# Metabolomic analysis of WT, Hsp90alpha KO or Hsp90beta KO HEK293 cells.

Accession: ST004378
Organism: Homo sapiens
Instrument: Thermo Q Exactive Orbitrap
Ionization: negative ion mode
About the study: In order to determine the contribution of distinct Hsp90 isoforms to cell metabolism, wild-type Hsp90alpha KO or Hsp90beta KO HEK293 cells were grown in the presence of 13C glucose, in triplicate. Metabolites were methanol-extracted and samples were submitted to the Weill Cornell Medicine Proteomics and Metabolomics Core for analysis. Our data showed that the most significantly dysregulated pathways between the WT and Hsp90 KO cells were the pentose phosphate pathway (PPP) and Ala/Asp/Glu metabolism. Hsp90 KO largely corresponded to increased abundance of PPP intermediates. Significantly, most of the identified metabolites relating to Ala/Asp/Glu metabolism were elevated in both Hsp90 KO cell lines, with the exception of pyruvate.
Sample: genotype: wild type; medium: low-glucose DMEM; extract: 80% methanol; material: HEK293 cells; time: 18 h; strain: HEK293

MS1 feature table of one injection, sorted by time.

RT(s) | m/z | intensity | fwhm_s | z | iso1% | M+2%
688 | 268.075 | 4.6e4 | 7 | - | - | -
690 | 132.024 | 3.4e5 | 12 | - | - | -
690 | 99.009 | 1.6e5 | 10 | - | - | -
690 | 206.001 | 1.5e5 | 38 | - | - | -
690 | 766.120 | 1.3e5 | 15 | - | - | -
690 | 181.026 | 5.7e4 | 7 | - | - | -
690 | 385.058 | 5.4e4 | 5 | - | - | -
690 | 462.149 | 5.2e4 | 7 | - | - | -
690 | 119.940 | 3.0e4 | 7 | - | - | -
691 | 315.096 | 3.0e5 | 11 | - | - | -
691 | 241.012 | 1.8e5 | 14 | - | - | -
691 | 133.014 | 8.4e4 | 20 | - | - | -
691 | 149.024 | 7.6e4 | 8 | - | - | -
691 | 72.009 | 7.4e4 | 48 | - | - | -
691 | 116.043 | 6.0e4 | 7 | - | - | -
691 | 90.527 | 5.6e4 | 7 | - | - | -
691 | 447.100 | 5.5e4 | 17 | - | - | -
691 | 171.041 | 3.4e4 | 8 | - | - | -
692 | 133.027 | 2.5e5 | 13 | - | - | -
692 | 221.077 | 2.3e5 | 14 | - | - | -
692 | 259.057 | 9.8e4 | 8 | - | - | -
692 | 260.980 | 8.8e4 | 8 | - | - | -
692 | 323.047 | 7.6e4 | 11 | - | - | -
692 | 112.052 | 7.1e4 | 27 | - | - | -
692 | 274.176 | 6.1e4 | 11 | - | - | -
692 | 205.008 | 5.8e4 | 19 | - | - | -
692 | 178.977 | 3.1e4 | 8 | - | - | -
693 | 287.050 | 3.6e5 | 10 | 1 | 21 | -
693 | 215.021 | 1.8e5 | 7 | - | - | -
693 | 221.067 | 1.3e5 | 23 | - | - | -
693 | 383.052 | 1.2e5 | 23 | - | - | -
693 | 101.061 | 1.0e5 | 15 | - | - | -
693 | 88.988 | 9.5e4 | 12 | - | - | -
693 | 320.055 | 6.8e4 | 14 | - | - | -
693 | 210.311 | 6.3e4 | 9 | - | - | -
693 | 251.989 | 3.9e4 | 5 | - | - | -
694 | 450.173 | 1.6e5 | 15 | - | - | -
694 | 283.105 | 1.4e5 | 18 | - | - | -
694 | 337.063 | 1.2e5 | 21 | - | - | -
694 | 141.056 | 8.9e4 | 17 | - | - | -
694 | 94.925 | 6.6e4 | 17 | - | - | -
694 | 102.079 | 6.2e4 | 10 | - | - | -
694 | 364.518 | 4.0e4 | 7 | - | - | -
696 | 189.989 | 2.5e5 | 15 | - | - | -
696 | 95.976 | 1.9e5 | 18 | - | - | -
696 | 253.050 | 1.6e5 | 12 | - | - | -
696 | 312.094 | 1.3e5 | 13 | - | - | -
696 | 71.014 | 1.2e5 | 18 | - | - | -
696 | 151.051 | 1.1e5 | 51 | - | - | -
696 | 152.035 | 1.0e5 | 21 | - | - | -
696 | 461.096 | 8.7e4 | 12 | - | - | -
696 | 191.986 | 8.3e4 | 11 | - | - | -
696 | 72.989 | 7.9e4 | 7 | - | - | -
696 | 132.070 | 7.8e4 | 6 | - | - | -
696 | 106.092 | 4.2e4 | 8 | - | - | -
696 | 276.040 | 4.1e4 | 15 | - | - | -
696 | 483.077 | 4.1e4 | 6 | - | - | -
696 | 95.188 | 3.9e4 | 5 | - | - | -
696 | 71.180 | 3.5e4 | 6 | - | - | -
696 | 110.700 | 2.9e4 | 6 | - | - | -
697 | 256.060 | 3.2e5 | 11 | - | - | -
697 | 326.109 | 3.1e5 | 14 | - | - | -
697 | 143.071 | 3.0e5 | 110 | - | - | -
697 | 125.024 | 2.4e5 | 17 | - | - | -
697 | 159.030 | 1.7e5 | 43 | - | - | -
697 | 266.005 | 1.5e5 | 14 | - | - | -
697 | 219.034 | 1.3e5 | 17 | - | - | -
697 | 256.236 | 1.3e5 | 67 | - | - | -
697 | 241.217 | 8.8e4 | 28 | - | - | -
697 | 183.005 | 8.7e4 | 25 | - | - | -
697 | 278.981 | 8.1e4 | 17 | - | - | -
697 | 158.127 | 7.9e4 | 24 | - | - | -
697 | 232.060 | 7.9e4 | 12 | - | - | -
697 | 121.039 | 7.8e4 | 9 | - | - | -
697 | 245.097 | 7.7e4 | 7 | - | - | -
697 | 422.143 | 7.0e4 | 10 | - | - | -
697 | 75.604 | 5.7e4 | 6 | - | - | -
697 | 221.053 | 4.1e4 | 17 | - | - | -
697 | 201.113 | 4.0e4 | 12 | - | - | -
697 | 168.788 | 3.9e4 | 10 | - | - | -
698 | 273.038 | 3.4e5 | 11 | - | - | -
698 | 165.019 | 1.6e5 | 18 | - | - | -
698 | 187.072 | 1.3e5 | 11 | - | - | -
698 | 185.076 | 9.9e4 | 22 | - | - | -
698 | 225.986 | 9.0e4 | 12 | - | - | -
699 | 171.139 | 2.9e5 | 420 | - | - | -
699 | 99.009 | 2.2e5 | 8 | - | - | -
699 | 201.026 | 2.0e5 | 49 | - | - | -
699 | 154.062 | 2.0e5 | 35 | - | - | -
699 | 129.092 | 1.6e5 | 411 | - | - | -
699 | 179.067 | 1.4e5 | 13 | - | - | -
699 | 238.980 | 9.7e4 | 13 | - | - | -
699 | 214.033 | 9.0e4 | 7 | - | - | -
699 | 280.020 | 8.6e4 | 11 | - | - | -
699 | 192.959 | 8.4e4 | 17 | - | - | -
699 | 258.982 | 8.4e4 | 18 | - | - | -
699 | 189.256 | 3.0e4 | 10 | - | - | -
700 | 221.025 | 2.3e5 | 54 | - | - | -
700 | 277.033 | 2.2e5 | 12 | - | - | -
700 | 269.089 | 2.2e5 | 14 | - | - | -
700 | 116.973 | 2.1e5 | 19 | - | - | -
700 | 113.024 | 2.0e5 | 432 | - | - | -
700 | 116.929 | 1.5e5 | 19 | - | - | -
700 | 189.053 | 1.1e5 | 13 | - | - | -
700 | 175.047 | 9.5e4 | 8 | - | - | -
700 | 497.093 | 9.4e4 | 6 | - | - | -
700 | 99.045 | 8.5e4 | 10 | - | - | -
700 | 217.019 | 7.8e4 | 10 | - | - | -
700 | 164.035 | 7.1e4 | 6 | - | - | -
700 | 128.040 | 5.4e4 | 13 | - | - | -
700 | 335.236 | 3.7e4 | 11 | - | - | -
701 | 283.264 | 3.6e5 | 416 | - | - | -
701 | 120.038 | 3.4e5 | 420 | - | - | -
701 | 199.170 | 2.7e5 | 419 | - | - | -
701 | 266.088 | 1.1e5 | 14 | - | - | -
701 | 192.070 | 1.1e5 | 12 | - | - | -
701 | 367.105 | 1.0e5 | 8 | - | - | -
701 | 92.928 | 1.0e5 | 8 | - | - | -
701 | 162.049 | 9.4e4 | 18 | - | - | -
701 | 213.017 | 7.6e4 | 15 | - | - | -
701 | 436.157 | 7.0e4 | 8 | - | - | -
701 | 357.092 | 7.0e4 | 8 | - | - | -
701 | 135.945 | 6.5e4 | 20 | - | - | -
701 | 103.031 | 6.0e4 | 22 | - | - | -
701 | 264.160 | 6.0e4 | 36 | - | - | -
701 | 607.135 | 6.0e4 | 10 | - | - | -
701 | 217.041 | 4.7e4 | 13 | - | - | -
701 | 187.061 | 2.7e4 | 6 | - | - | -
703 | 217.003 | 3.7e5 | 51 | - | - | -
703 | 213.026 | 8.2e4 | 22 | - | - | -
703 | 247.039 | 7.9e4 | 10 | - | - | -
703 | 138.031 | 7.6e4 | 20 | - | - | -
703 | 246.015 | 7.1e4 | 8 | - | - | -
703 | 496.131 | 6.8e4 | 6 | - | - | -
703 | 206.011 | 5.3e4 | 21 | - | - | -
704 | 127.001 | 8.7e4 | 38 | - | - | -
704 | 306.050 | 8.0e4 | 11 | - | - | -
704 | 176.056 | 7.6e4 | 16 | - | - | -
704 | 239.176 | 6.6e4 | 8 | - | - | -
704 | 211.134 | 4.6e4 | 32 | - | - | -
704 | 130.015 | 4.6e4 | 24 | - | - | -
705 | 270.102 | 1.4e5 | 31 | - | - | -
705 | 155.071 | 1.1e5 | 47 | - | - | -
705 | 259.036 | 8.2e4 | 16 | - | - | -
705 | 94.030 | 7.4e4 | 29 | - | - | -
705 | 118.970 | 7.1e4 | 13 | - | - | -
705 | 181.026 | 4.7e4 | 19 | - | - | -
705 | 119.054 | 4.0e4 | 12 | - | - | -
706 | 173.045 | 1.8e5 | 16 | - | - | -
706 | 313.116 | 1.3e5 | 11 | - | - | -
706 | 154.087 | 1.1e5 | 46 | - | - | -
706 | 169.062 | 7.3e4 | 36 | - | - | -
706 | 204.051 | 6.5e4 | 13 | - | - | -
706 | 162.031 | 6.4e4 | 23 | - | - | -
706 | 128.045 | 6.3e4 | 12 | - | - | -
706 | 117.075 | 4.5e4 | 18 | - | - | -
706 | 169.025 | 4.2e4 | 20 | - | - | -
706 | 133.041 | 3.9e4 | 6 | - | - | -
708 | 275.125 | 2.0e5 | 11 | - | - | -
708 | 404.126 | 1.2e5 | 10 | - | - | -
708 | 242.052 | 1.1e5 | 11 | - | - | -
708 | 550.126 | 1.1e5 | 8 | - | - | -
708 | 163.052 | 9.0e4 | 11 | - | - | -
708 | 390.095 | 8.2e4 | 8 | - | - | -
708 | 145.014 | 7.9e4 | 16 | - | - | -
708 | 116.043 | 6.8e4 | 19 | - | - | -
708 | 522.116 | 6.4e4 | 6 | - | - | -
708 | 341.019 | 6.3e4 | 6 | - | - | -
708 | 301.001 | 5.9e4 | 5 | - | - | -
708 | 113.989 | 5.8e4 | 17 | - | - | -
708 | 177.031 | 4.0e4 | 12 | - | - | -
708 | 263.035 | 3.8e4 | 24 | - | - | -
708 | 101.036 | 3.8e4 | 26 | - | - | -
708 | 202.072 | 3.6e4 | 20 | - | - | -
709 | 140.012 | 2.4e5 | 16 | - | - | -
709 | 487.092 | 8.3e4 | 6 | - | - | -
709 | 354.080 | 6.9e4 | 7 | - | - | -
709 | 279.019 | 6.1e4 | 8 | - | - | -
709 | 162.982 | 5.0e4 | 12 | - | - | -
709 | 486.132 | 4.8e4 | 6 | - | - | -
709 | 194.046 | 4.6e4 | 10 | - | - | -
709 | 201.113 | 4.4e4 | 8 | - | - | -
709 | 333.053 | 4.2e4 | 7 | - | - | -
710 | 465.110 | 3.5e5 | 7 | 1 | 17 | -
710 | 274.105 | 3.2e5 | 10 | - | - | -
710 | 78.959 | 3.1e5 | 5 | - | - | -
710 | 319.037 | 2.5e5 | 10 | - | - | -
710 | 418.066 | 1.6e5 | 7 | - | - | -
710 | 321.070 | 1.3e5 | 9 | - | - | -
710 | 200.056 | 9.6e4 | 19 | - | - | -
710 | 363.080 | 9.3e4 | 9 | - | - | -
710 | 412.077 | 6.9e4 | 10 | - | - | -
710 | 338.996 | 6.7e4 | 17 | - | - | -
710 | 171.078 | 6.4e4 | 25 | - | - | -
710 | 128.072 | 4.3e4 | 14 | - | - | -
710 | 182.021 | 3.6e4 | 32 | - | - | -
711 | 443.128 | 3.5e5 | 7 | 1 | 18 | -
711 | 175.025 | 2.6e5 | 8 | - | - | -
711 | 401.016 | 2.2e5 | 15 | - | - | -
711 | 481.100 | 2.0e5 | 8 | - | - | -
